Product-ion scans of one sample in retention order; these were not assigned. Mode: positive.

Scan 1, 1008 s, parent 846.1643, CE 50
406.0486=77 | 467.1907=100 | 771.5903=78

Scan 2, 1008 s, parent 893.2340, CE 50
410.2386=44 | 524.2540=50 | 654.3545=100 | 665.8486=51 | 767.4442=48

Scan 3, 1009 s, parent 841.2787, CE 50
400.1606=22 | 441.1893=22 | 453.2076=19 | 466.2806=19 | 467.1866=23 | 524.2501=26 | 538.2290=25 | 553.3112=43 | 607.3615=19 | 637.3315=29
654.3571=85 | 655.3633=35 | 693.3836=29 | 699.3862=24 | 726.4024=19 | 767.4394=100 | 768.4457=46 | 772.4348=20 | 775.4263=21 | 820.4825=32
831.4692=19 | 838.9210=20

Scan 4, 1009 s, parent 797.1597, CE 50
412.2186=26 | 467.1891=23 | 513.2709=21 | 524.2450=21 | 538.2242=29 | 546.2627=21 | 553.3113=38 | 607.3640=22 | 621.3492=24 | 637.3314=30
654.3571=100 | 655.3639=34 | 693.3807=31 | 708.3786=22 | 726.3823=21 | 749.4414=41 | 767.4460=75 | 768.4490=33 | 772.4244=34 | 772.9232=22
789.1481=24 | 792.4135=22

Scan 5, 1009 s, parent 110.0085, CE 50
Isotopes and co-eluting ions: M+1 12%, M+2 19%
40.0068=88 | 51.1361=97 | 52.4239=100 | 68.9822=89 | 71.6026=92

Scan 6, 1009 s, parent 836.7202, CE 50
110.0716=100 | 120.0802=42 | 129.1023=31 | 523.5258=27

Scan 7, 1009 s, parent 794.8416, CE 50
110.0714=100 | 136.8707=70 | 304.7856=69 | 326.0500=77

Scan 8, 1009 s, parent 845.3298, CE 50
731.4059=100

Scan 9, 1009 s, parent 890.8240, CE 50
400.1631=28 | 412.2225=21 | 441.1889=22 | 445.2092=21 | 467.1881=30 | 467.2658=19 | 497.2100=28 | 536.2831=20 | 538.2249=21 | 553.3094=56
654.3597=100 | 655.3616=35 | 656.3749=23 | 695.3868=20 | 749.4420=43 | 767.4380=89 | 772.9256=26 | 773.4221=21 | 820.4867=24 | 866.5079=34
867.4952=20 | 880.4999=20

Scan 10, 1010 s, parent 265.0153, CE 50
65.0395=7 | 98.9773=16 | 116.9883=14 | 126.9733=13 | 144.9833=10 | 154.9682=10 | 157.9834=7 | 162.9940=9 | 172.9778=25 | 188.9810=8
190.9888=37 | 200.9732=51 | 214.0042=8 | 218.9834=100 | 223.9900=7 | 242.0005=25 | 245.9977=8

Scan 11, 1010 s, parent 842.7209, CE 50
538.2214=36 | 553.3110=36 | 595.3154=28 | 654.3579=86 | 737.4086=38 | 767.4488=100 | 768.4476=49

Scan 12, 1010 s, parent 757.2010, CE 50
467.1837=65 | 485.5298=60 | 553.3129=74 | 637.3304=73 | 654.3648=90 | 744.0958=91 | 754.3687=100

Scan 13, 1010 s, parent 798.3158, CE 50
553.3090=75 | 654.3589=100 | 664.3550=73 | 749.4432=84 | 767.4400=81

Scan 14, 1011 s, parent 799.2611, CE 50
654.3635=100

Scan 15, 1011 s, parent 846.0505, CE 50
412.0076=83 | 654.3605=100

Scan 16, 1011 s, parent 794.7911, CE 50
109.9225=69 | 120.1361=76 | 129.1025=76 | 302.7471=74 | 398.1234=77 | 440.9195=92 | 476.9775=100 | 716.8370=89

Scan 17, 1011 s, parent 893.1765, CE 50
525.2593=51 | 562.5075=46 | 654.3563=68 | 726.3779=48 | 767.4424=100

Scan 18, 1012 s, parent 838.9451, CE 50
110.0710=100 | 120.0807=27 | 129.1022=27 | 165.7814=20 | 168.5308=19 | 202.5075=21

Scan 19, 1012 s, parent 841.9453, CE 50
449.2548=36 | 467.1889=48 | 524.2468=29 | 546.2477=24 | 553.3035=36 | 554.2845=26 | 608.5320=23 | 636.8544=26 | 637.3339=46 | 654.3586=100
655.3586=42 | 656.3655=35 | 714.3716=25 | 733.4149=24 | 749.4407=49 | 767.4443=68 | 768.4449=34 | 772.4279=42 | 772.9254=37 | 795.4164=33
820.4923=25 | 830.4627=30

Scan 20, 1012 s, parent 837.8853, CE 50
110.0713=100 | 113.1366=30 | 120.0808=41 | 568.1937=27

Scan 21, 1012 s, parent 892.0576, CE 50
467.1844=25 | 524.2274=25 | 535.8146=36 | 553.3126=29 | 554.6208=25 | 607.3526=29 | 621.3528=24 | 653.3578=28 | 654.3596=100 | 729.4036=34
767.4451=88 | 768.4484=63 | 773.4409=31 | 795.4239=42 | 807.4299=34 | 840.9286=35 | 866.5202=39 | 880.0618=27

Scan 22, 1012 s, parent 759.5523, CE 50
768.1073=80 | 3993.4067=100

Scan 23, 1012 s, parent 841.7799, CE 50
400.1625=24 | 445.2051=24 | 453.2097=20 | 467.1878=25 | 524.2520=33 | 538.2257=26 | 553.3081=44 | 554.2932=24 | 637.3336=33 | 654.3576=100
655.3648=25 | 656.3671=19 | 726.3817=20 | 737.4177=26 | 749.4468=25 | 767.4404=68 | 768.4445=44 | 772.9235=21 | 795.4229=22 | 813.4144=21
820.4766=26 | 832.4500=19

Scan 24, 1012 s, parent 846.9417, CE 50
420.0208=84 | 445.2264=100 | 513.5178=96 | 778.4064=96

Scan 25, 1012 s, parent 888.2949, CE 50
110.0714=100 | 120.0810=56 | 129.1022=56 | 206.1090=32

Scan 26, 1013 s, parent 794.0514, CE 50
84.0805=94 | 110.0709=100 | 208.0463=83 | 534.9392=91

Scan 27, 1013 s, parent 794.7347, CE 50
84.0806=100 | 94.3987=81 | 110.0714=84 | 304.3017=70 | 485.6183=76

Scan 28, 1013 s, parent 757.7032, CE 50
467.1881=73 | 654.3622=100 | 755.1003=79

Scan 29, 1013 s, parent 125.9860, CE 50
80.0494=55 | 84.9599=59 | 108.0443=100

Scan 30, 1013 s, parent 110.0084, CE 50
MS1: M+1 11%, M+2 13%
45.4966=91 | 56.0648=91 | 60.5538=95 | 66.8535=86 | 67.1310=84 | 79.3829=94 | 80.2933=100

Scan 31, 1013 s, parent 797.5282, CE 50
400.1600=23 | 441.1923=23 | 467.1877=23 | 476.2611=18 | 524.2493=21 | 525.2841=17 | 538.2189=24 | 553.3113=31 | 583.2896=17 | 594.3129=20
637.3364=22 | 644.3519=19 | 654.3557=85 | 655.3578=30 | 693.3882=21 | 749.4448=29 | 757.4039=19 | 767.4388=100 | 768.4501=32 | 790.5872=23
794.4202=18 | 795.4211=26

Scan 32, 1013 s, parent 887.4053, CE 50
110.0714=100 | 120.0813=36 | 129.1023=47 | 226.9586=25 | 665.4271=25

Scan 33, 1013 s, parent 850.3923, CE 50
601.6523=84 | 767.4425=100

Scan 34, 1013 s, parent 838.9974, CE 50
110.0710=100 | 120.0806=29 | 129.1026=38 | 212.1929=20

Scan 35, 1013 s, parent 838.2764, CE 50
110.0717=100 | 120.0811=35 | 129.1020=53 | 281.9226=30 | 729.0989=37 | 770.3026=30

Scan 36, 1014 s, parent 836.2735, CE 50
94.1164=25 | 110.0714=100 | 120.0800=33 | 129.1028=23 | 453.9426=29 | 641.3022=29

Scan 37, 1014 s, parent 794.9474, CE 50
89.5801=88 | 131.6034=87 | 214.0894=80 | 228.4337=100 | 245.6510=87 | 361.0231=79

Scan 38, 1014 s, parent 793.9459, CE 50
92.9851=100 | 186.8762=94 | 322.8178=97 | 686.2699=97

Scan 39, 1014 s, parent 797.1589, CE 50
467.1900=42 | 476.2592=17 | 524.2428=25 | 527.7961=19 | 538.2285=41 | 553.3080=42 | 554.2880=21 | 577.3266=21 | 636.8472=19 | 637.3362=23
654.3560=86 | 655.3610=30 | 656.3614=19 | 693.3803=35 | 697.3425=18 | 713.4200=20 | 714.3473=18 | 760.4219=20 | 767.4403=100 | 768.4437=35
772.4253=30 | 772.9262=27

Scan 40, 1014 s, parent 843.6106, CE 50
607.3716=63 | 654.3568=100 | 733.8999=62 | 767.4401=61 | 820.4716=89 | 836.0646=62

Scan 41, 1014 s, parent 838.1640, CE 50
110.0713=100 | 129.1020=70 | 194.1497=39 | 338.9754=45 | 400.4509=44 | 408.2294=43

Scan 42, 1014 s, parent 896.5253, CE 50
428.9986=69 | 443.2328=71 | 446.9149=73 | 484.6917=67 | 502.5110=60 | 521.0578=69 | 525.2880=66 | 549.0059=67 | 551.3099=70 | 563.2944=77
580.1443=74 | 612.3926=100 | 693.8843=66 | 722.0433=71 | 828.9334=90 | 877.4290=84 | 879.7103=76

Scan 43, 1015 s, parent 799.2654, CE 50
570.5533=68 | 690.1206=70 | 765.1559=81 | 767.4507=100

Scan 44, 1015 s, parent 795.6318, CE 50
84.0807=100 | 110.0711=78 | 120.0808=77 | 309.9420=40 | 458.2529=44 | 715.5626=42

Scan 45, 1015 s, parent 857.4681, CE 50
679.6716=100

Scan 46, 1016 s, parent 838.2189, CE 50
110.0709=100 | 144.3229=79 | 224.8575=80 | 228.4179=96 | 257.3602=86

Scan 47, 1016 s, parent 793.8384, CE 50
84.0803=100 | 99.1275=56 | 110.0713=79 | 164.8264=59 | 170.9566=61 | 258.0468=52 | 539.6343=60 | 609.6548=64

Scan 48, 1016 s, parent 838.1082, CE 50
107.0929=30 | 110.0716=100 | 120.0806=40 | 359.8741=34

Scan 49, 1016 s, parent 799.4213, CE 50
438.2102=61 | 471.0488=72 | 654.3601=96 | 796.4349=100

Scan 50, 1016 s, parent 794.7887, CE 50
110.0715=100 | 280.2867=46 | 282.1488=41 | 373.1881=49

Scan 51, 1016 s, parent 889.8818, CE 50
458.2389=31 | 497.2123=31 | 513.2432=33 | 553.3124=38 | 563.2859=28 | 612.3778=29 | 654.3636=100 | 655.3612=39 | 767.4462=100 | 768.4287=36
820.4790=43 | 842.4457=37

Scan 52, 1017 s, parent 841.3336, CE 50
400.1607=22 | 412.2204=19 | 445.2097=18 | 467.1893=30 | 524.2482=20 | 538.2282=26 | 553.3095=51 | 607.3542=20 | 637.3291=21 | 654.3574=100
655.3610=32 | 656.3686=27 | 708.3591=18 | 742.4100=20 | 749.4437=31 | 767.4414=79 | 768.4489=39 | 772.4282=26 | 772.9298=30 | 813.4233=26
820.4834=28 | 836.4804=18

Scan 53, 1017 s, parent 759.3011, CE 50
475.3241=100

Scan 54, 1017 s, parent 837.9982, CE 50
110.0714=100 | 118.0063=34 | 247.7330=35 | 302.7955=35 | 443.2199=38 | 505.6935=38 | 527.2572=34 | 788.9685=38

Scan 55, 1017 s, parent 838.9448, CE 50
110.0711=100 | 120.0808=54 | 129.1023=31 | 292.9859=18

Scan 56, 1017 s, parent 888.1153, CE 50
108.0678=27 | 110.0712=100 | 120.0813=37 | 137.1614=26 | 166.1883=25 | 223.7733=29 | 245.8860=22 | 251.2561=30

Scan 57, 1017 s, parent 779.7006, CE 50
615.1774=100

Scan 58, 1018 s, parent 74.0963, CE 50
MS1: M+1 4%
46.0651=10 | 74.0964=100

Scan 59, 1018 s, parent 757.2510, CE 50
417.2144=36 | 436.2230=40 | 441.6416=35 | 467.1877=43 | 553.3047=64 | 607.3530=55 | 654.3575=100 | 748.3990=66

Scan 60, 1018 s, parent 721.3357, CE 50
439.9626=81 | 654.3547=92 | 716.8148=100

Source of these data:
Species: Homo sapiens (uninfected)
Mass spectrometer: Thermo Orbitrap Exploris 240
Run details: material: red blood cells; health: uninfected; time: 8 h; treatment: vehicle (DMSO); chromatography: HILIC; Atlantis Premier BEH Z-HILIC (100 x 2.1mm, 1.7um)
Dataset: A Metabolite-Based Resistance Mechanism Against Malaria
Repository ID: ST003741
